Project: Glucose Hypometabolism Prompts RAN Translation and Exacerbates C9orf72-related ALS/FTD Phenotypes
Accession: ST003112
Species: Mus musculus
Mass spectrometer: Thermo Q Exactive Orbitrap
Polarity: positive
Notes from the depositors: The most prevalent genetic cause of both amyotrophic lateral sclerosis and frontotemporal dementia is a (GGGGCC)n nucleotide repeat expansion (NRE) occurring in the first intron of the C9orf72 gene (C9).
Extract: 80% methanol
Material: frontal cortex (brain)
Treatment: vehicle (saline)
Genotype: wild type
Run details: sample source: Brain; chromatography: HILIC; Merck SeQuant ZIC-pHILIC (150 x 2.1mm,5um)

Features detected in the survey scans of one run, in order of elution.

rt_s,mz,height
562,162.076,5.6e4
562,99.055,5.4e4
562,329.128,5.1e4
562,125.107,4.3e4
562,84.044,3.4e4
562,113.090,2.5e4
563,203.138,2.7e5
563,317.105,1.8e5
563,159.157,7.4e4
563,248.169,7.3e4
563,89.059,5.9e4
563,239.138,5.6e4
563,141.065,5.6e4
563,288.143,5.4e4
563,172.036,4.6e4
565,362.093,1.2e5
565,199.180,7.3e4
566,362.082,3.2e5
566,384.064,1.6e5
566,72.055,1.5e5
566,329.157,1.1e5
566,176.040,9.3e4
566,356.076,8.0e4
566,786.159,7.6e4
566,262.035,4.0e4
567,87.078,1.9e5
567,210.053,1.2e5
567,295.123,1.1e5
567,237.022,4.2e4
568,646.280,3.2e5
568,259.106,2.4e5
568,284.105,1.9e5
570,673.296,3.0e5
570,184.073,2.5e5
570,101.071,1.2e5
571,241.128,2.3e5
571,83.059,6.5e4
573,249.155,3.0e5
573,271.070,1.4e5
576,72.055,2.9e5
577,122.096,1.8e5
577,940.471,6.2e4
578,255.144,2.6e5
578,177.074,1.8e5
578,798.411,1.6e5
579,87.078,3.6e5
579,918.487,2.1e5
579,286.130,1.5e5
579,87.055,1.4e5
580,115.050,3.5e5
580,128.143,2.2e5
580,245.135,1.2e5
582,132.040,2.2e5
584,138.022,2.6e5
584,679.335,1.1e5
585,132.051,1.9e5
586,210.053,2.3e5
586,241.048,1.6e5
586,132.105,1.5e5
586,130.086,1.5e5
586,115.063,1.3e5
586,131.913,1.3e5
586,115.086,1.1e5
586,383.145,5.3e4
588,186.105,1.8e5
588,124.039,7.9e4
589,132.116,2.9e5
589,161.091,1.3e5
589,252.076,1.1e5
589,307.109,5.6e4
590,132.095,2.9e5
590,74.060,2.3e5
590,176.040,2.0e5
590,162.112,1.7e5
590,200.022,1.0e5
591,164.029,2.1e5
591,277.161,1.8e5
591,133.060,1.6e5
591,79.029,1.3e5
591,287.145,8.0e4
591,304.174,4.2e4
592,372.317,1.4e5
592,126.102,1.1e5
592,295.098,7.4e4
594,178.058,2.1e5
594,112.112,7.5e4
594,84.080,5.5e4
596,131.162,1.3e5
596,126.102,8.9e4
596,235.024,8.0e4
596,140.001,7.3e4
596,144.065,6.7e4
597,194.117,2.0e5
597,128.953,8.7e4
597,236.112,8.3e4
597,164.143,5.9e4
597,279.117,2.7e4
597,88.112,2.2e4
599,110.027,3.0e5
599,269.038,2.7e5
599,234.076,2.2e5
599,245.073,9.3e4
599,140.010,9.3e4
599,128.081,6.9e4
599,124.075,5.4e4
599,198.167,5.0e4
599,200.040,4.7e4
599,322.908,2.3e4
600,86.060,3.5e5
600,87.044,3.2e5
600,291.020,1.3e5
600,114.127,9.4e4
600,176.091,6.5e4
600,99.055,6.1e4
600,536.163,5.1e4
601,248.170,2.1e5
601,116.107,1.5e5
601,322.105,1.1e5
601,157.073,1.0e5
601,162.075,7.9e4
601,102.066,7.2e4
601,138.054,6.6e4
601,186.184,6.4e4
601,114.055,5.9e4
601,138.091,5.8e4
601,239.138,5.2e4
601,117.102,5.2e4
601,153.065,5.1e4
601,172.132,5.1e4
601,194.102,4.6e4
601,175.107,4.2e4
601,190.107,4.0e4
601,212.148,4.0e4
601,113.107,4.0e4
601,204.122,3.9e4
601,100.112,3.8e4
601,97.076,3.8e4
601,252.143,3.7e4
602,146.980,3.6e5
602,120.101,1.0e5
602,172.169,6.5e4
602,120.080,6.2e4
602,246.180,5.4e4
602,213.123,5.3e4
602,131.117,5.1e4
602,350.120,4.5e4
602,117.065,4.3e4
602,136.112,3.5e4
602,126.066,3.1e4
604,315.126,2.7e5
604,128.017,2.7e5
604,169.985,1.6e5
604,316.054,1.6e5
604,88.075,1.5e5
604,186.123,1.0e5
604,278.145,9.7e4
604,152.031,8.9e4
604,268.103,8.4e4
604,225.053,7.3e4
604,177.099,6.2e4
604,365.103,6.0e4
604,198.123,5.6e4
604,172.115,5.6e4
604,322.153,4.1e4
605,345.077,3.3e5
605,185.032,3.2e5
605,367.148,2.6e5
605,145.097,2.4e5
605,245.106,2.2e5
605,151.047,1.5e5
605,112.050,1.1e5
605,294.072,6.7e4
605,106.086,6.2e4
605,235.912,5.4e4
606,190.118,1.9e5
606,794.126,1.2e5
606,565.155,1.1e5
606,306.153,1.0e5
606,278.124,9.0e4
606,110.060,7.2e4
606,233.914,6.5e4
606,815.180,6.2e4
607,207.018,1.6e5
607,147.062,1.6e5
607,544.100,1.5e5
607,104.061,1.2e5
607,104.098,1.0e5
607,159.157,1.0e5
607,170.096,8.7e4
607,860.890,8.1e4
607,173.091,7.4e4
607,209.016,6.4e4
608,358.163,2.0e5
608,146.165,1.6e5
608,102.127,1.2e5
608,246.155,9.7e4
608,167.081,9.3e4
608,104.043,7.8e4
610,145.097,3.4e5
610,104.064,3.0e5
610,793.199,1.4e5
610,215.069,1.4e5
610,310.037,3.8e4
611,104.077,2.1e5
611,668.186,1.8e5
611,82.065,1.6e5
611,810.128,1.2e5
611,246.021,1.1e5
611,172.152,1.0e5
612,126.029,3.2e5
612,419.086,2.2e5
612,625.181,1.8e5
612,750.193,9.2e4
612,205.129,3.9e4
612,75.031,3.1e4
613,500.167,3.8e5
613,131.047,3.1e5
613,897.160,2.3e5
613,150.083,1.2e5
613,899.157,5.9e4
613,149.999,5.6e4
614,729.140,2.7e5
614,354.098,1.8e5
614,176.091,1.8e5
614,80.964,1.7e5
614,137.070,1.5e5
614,168.047,1.3e5
615,80.049,1.9e5
615,252.034,1.7e5
615,854.153,1.3e5
615,384.087,1.1e5
615,643.104,9.6e4
615,112.039,9.3e4
617,398.032,3.4e5
617,628.074,1.8e5
617,751.092,1.5e5
617,247.095,1.4e5
617,241.226,1.3e5
617,273.017,9.7e4
617,898.160,9.6e4
617,144.045,9.5e4
617,144.048,8.8e4
617,250.139,8.8e4
617,130.060,8.4e4
617,130.021,6.4e4
617,211.074,4.2e4
617,128.045,3.9e4
618,523.046,1.9e5
618,163.977,1.4e5
618,149.037,1.2e5
618,876.106,8.5e4
618,316.160,7.5e4
618,290.133,7.4e4
618,120.080,7.3e4
618,667.130,3.4e4
619,129.020,2.5e5
619,189.030,2.0e5
619,560.140,1.0e5
619,209.016,1.0e5
619,94.052,7.4e4
620,126.036,1.5e5
620,435.126,9.3e4
620,167.081,7.7e4
620,648.060,6.0e4
621,132.071,1.8e5
621,413.174,1.2e5
621,174.127,9.7e4
621,205.118,7.6e4
621,179.063,6.2e4
621,230.043,5.3e4
621,290.268,5.0e4
621,124.112,4.9e4
623,332.094,1.0e5
623,99.055,7.2e4
623,400.027,6.5e4
623,104.086,5.5e4
623,258.063,5.3e4
623,699.106,5.3e4
623,182.047,5.2e4
623,109.076,4.7e4
623,486.279,3.0e4
624,773.074,1.9e5
624,132.082,1.9e5
624,126.066,5.2e4
624,181.096,4.9e4
625,74.096,3.6e5
625,102.091,1.2e5
625,152.070,8.4e4
625,241.048,7.6e4
625,175.107,6.8e4
625,164.128,6.7e4
625,189.086,5.6e4
626,168.044,1.5e5
626,265.084,1.3e5
626,247.128,8.5e4
626,389.238,6.1e4
626,153.065,4.9e4
626,136.112,4.9e4
626,152.081,4.0e4
626,508.103,3.9e4
626,525.042,3.6e4
627,158.117,8.6e4
627,201.053,8.1e4
627,914.141,5.7e4
627,227.060,4.3e4
627,101.034,4.2e4
627,186.033,4.2e4
629,789.128,1.4e5
629,291.117,1.1e5
629,73.789,1.0e5
629,116.034,7.4e4
629,127.061,6.9e4
629,189.098,6.0e4
629,258.074,5.8e4
629,126.091,4.3e4
629,225.071,3.9e4
629,73.788,3.7e4
629,326.155,3.7e4
629,188.091,3.3e4
629,125.090,3.0e4
629,134.058,2.9e4
629,329.004,2.7e4
630,181.108,1.7e5
630,87.055,1.0e5
630,223.091,9.1e4
630,119.058,8.3e4
630,209.103,6.4e4
630,273.107,5.9e4
630,129.102,4.8e4
630,259.112,3.3e4
631,117.065,2.5e5
631,248.112,2.2e5
631,686.096,9.6e4
631,138.054,7.9e4
631,329.147,6.9e4
631,169.985,6.8e4
631,126.102,6.7e4
631,164.081,6.2e4
631,155.042,5.4e4
631,157.060,4.8e4
631,378.114,4.2e4
631,94.065,3.4e4
631,329.192,3.2e4
631,139.017,3.1e4
631,591.104,3.1e4
632,161.128,1.9e5
632,291.154,1.4e5
632,90.091,1.3e5
632,233.914,7.4e4
632,204.133,6.5e4
632,235.912,6.4e4
632,123.091,5.6e4
632,143.081,5.4e4
632,362.130,5.3e4
632,212.148,5.1e4
632,139.086,5.0e4
632,230.139,4.8e4
632,146.092,4.3e4
632,134.117,4.0e4
632,220.081,3.9e4
632,168.076,3.8e4
632,213.093,3.7e4
632,215.093,3.4e4
632,161.070,3.1e4
632,136.086,2.8e4
632,165.102,2.7e4
633,228.110,2.6e5
633,170.092,1.9e5
633,438.200,1.2e5
633,245.073,1.0e5
633,162.112,7.1e4
633,124.075,6.5e4
633,128.081,6.2e4
633,213.123,6.1e4
633,236.123,5.9e4
633,488.073,5.9e4
633,341.076,5.5e4
633,151.086,4.8e4
633,542.066,3.9e4
633,180.076,3.7e4
633,216.048,3.5e4
633,195.087,3.3e4
633,140.070,3.0e4
633,282.117,3.0e4
633,161.117,2.9e4
633,100.039,2.8e4
633,114.061,2.8e4
633,115.050,2.7e4
633,611.181,2.7e4
635,249.095,1.9e5
635,120.101,1.4e5
635,103.086,1.4e5
635,124.058,9.8e4
635,206.113,7.7e4
635,288.117,5.8e4
635,173.020,5.7e4
635,228.097,5.2e4
635,217.060,4.9e4
635,350.119,4.7e4
635,140.010,4.6e4
